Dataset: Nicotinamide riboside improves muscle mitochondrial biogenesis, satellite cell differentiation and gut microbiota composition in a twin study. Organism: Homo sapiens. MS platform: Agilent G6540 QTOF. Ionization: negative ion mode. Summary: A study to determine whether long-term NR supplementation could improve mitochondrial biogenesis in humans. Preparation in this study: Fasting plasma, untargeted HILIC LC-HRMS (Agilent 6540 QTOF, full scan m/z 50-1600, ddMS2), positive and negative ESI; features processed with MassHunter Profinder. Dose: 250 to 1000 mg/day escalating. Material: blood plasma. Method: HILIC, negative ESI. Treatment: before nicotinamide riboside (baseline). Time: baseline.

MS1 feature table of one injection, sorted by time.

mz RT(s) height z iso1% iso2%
677.003 218 8.9e2 - - -
280.984 218 8.3e2 - - -
312.992 218 8.2e2 - - -
446.997 218 8.1e2 - - -
657.002 219 1.1e3 - - -
572.999 219 1.1e3 - - -
544.998 219 1.0e3 - - -
699.002 219 1.0e3 - - -
663.002 219 9.4e2 - - -
556.995 219 9.2e2 - - -
364.990 219 9.1e2 - - -
468.999 219 8.2e2 - - -
380.997 219 8.0e2 - - -
464.998 219 1.1e3 - - -
274.996 219 1.1e3 - - -
536.997 219 9.7e2 - - -
773.003 219 8.9e2 - - -
783.009 219 8.3e2 - - -
292.989 220 1.2e3 - - -
715.000 220 1.1e3 - - -
503.001 220 1.0e3 - - -
348.996 220 9.6e2 - - -
645.002 220 9.3e2 - - -
562.999 220 8.8e2 - - -
362.992 220 8.6e2 - - -
324.992 221 1.1e3 - - -
577.002 221 1.0e3 - - -
258.996 221 1.0e3 - - -
366.995 221 8.6e2 - - -
594.996 221 8.1e2 - - -
168.990 221 8.1e2 - - -
341.000 221 1.1e3 - - -
540.995 221 1.1e3 - - -
428.995 221 1.0e3 - - -
333.000 221 9.2e2 - - -
601.005 221 9.0e2 - - -
363.002 221 8.5e2 - - -
700.999 221 8.2e2 - - -
710.998 221 8.2e2 - - -
729.008 222 1.3e3 - - -
406.993 222 1.2e3 - - -
552.995 222 1.1e3 - - -
415.000 222 1.1e3 - - -
394.989 222 1.0e3 - - -
473.003 222 1.0e3 - - -
398.991 222 1.0e3 - - -
228.991 222 9.7e2 - - -
278.990 222 9.2e2 - - -
266.990 222 9.2e2 - - -
412.996 222 9.1e2 - - -
467.000 222 9.0e2 - - -
562.993 222 8.8e2 - - -
597.001 222 1.1e3 - - -
372.995 222 9.3e2 - - -
558.993 222 8.9e2 - - -
743.003 222 8.6e2 - - -
553.007 222 8.5e2 - - -
526.988 222 8.2e2 - - -
320.997 222 8.1e2 - - -
316.993 223 1.1e3 - - -
755.000 223 9.1e2 - - -
783.001 223 8.4e2 - - -
544.985 223 8.1e2 - - -
629.001 223 8.0e2 - - -
344.989 224 1.1e3 - - -
462.996 224 1.0e3 - - -
670.994 224 9.8e2 - - -
551.003 224 9.5e2 - - -
342.988 224 1.1e3 - - -
566.999 224 1.1e3 - - -
238.997 224 8.8e2 - - -
444.991 224 8.8e2 - - -
557.006 224 8.4e2 - - -
627.005 224 8.2e2 - - -
538.992 225 1.3e3 - - -
687.001 225 9.8e2 - - -
639.003 225 8.6e2 - - -
330.999 225 8.5e2 - - -
594.991 225 8.2e2 - - -
496.995 225 1.1e3 - - -
569.001 225 1.1e3 - - -
346.994 225 1.1e3 - - -
436.994 225 1.0e3 - - -
702.997 225 8.7e2 - - -
697.003 225 8.7e2 - - -
492.995 226 9.9e2 - - -
455.001 227 1.1e3 - - -
456.994 227 1.1e3 - - -
320.998 227 1.0e3 - - -
380.997 227 1.0e3 - - -
250.994 227 9.7e2 - - -
290.991 227 9.0e2 - - -
404.998 227 8.8e2 - - -
230.988 227 1.1e3 - - -
378.994 227 9.9e2 - - -
817.001 227 9.4e2 - - -
638.995 227 8.5e2 - - -
746.997 227 8.5e2 - - -
768.994 227 8.4e2 - - -
396.994 228 1.2e3 - - -
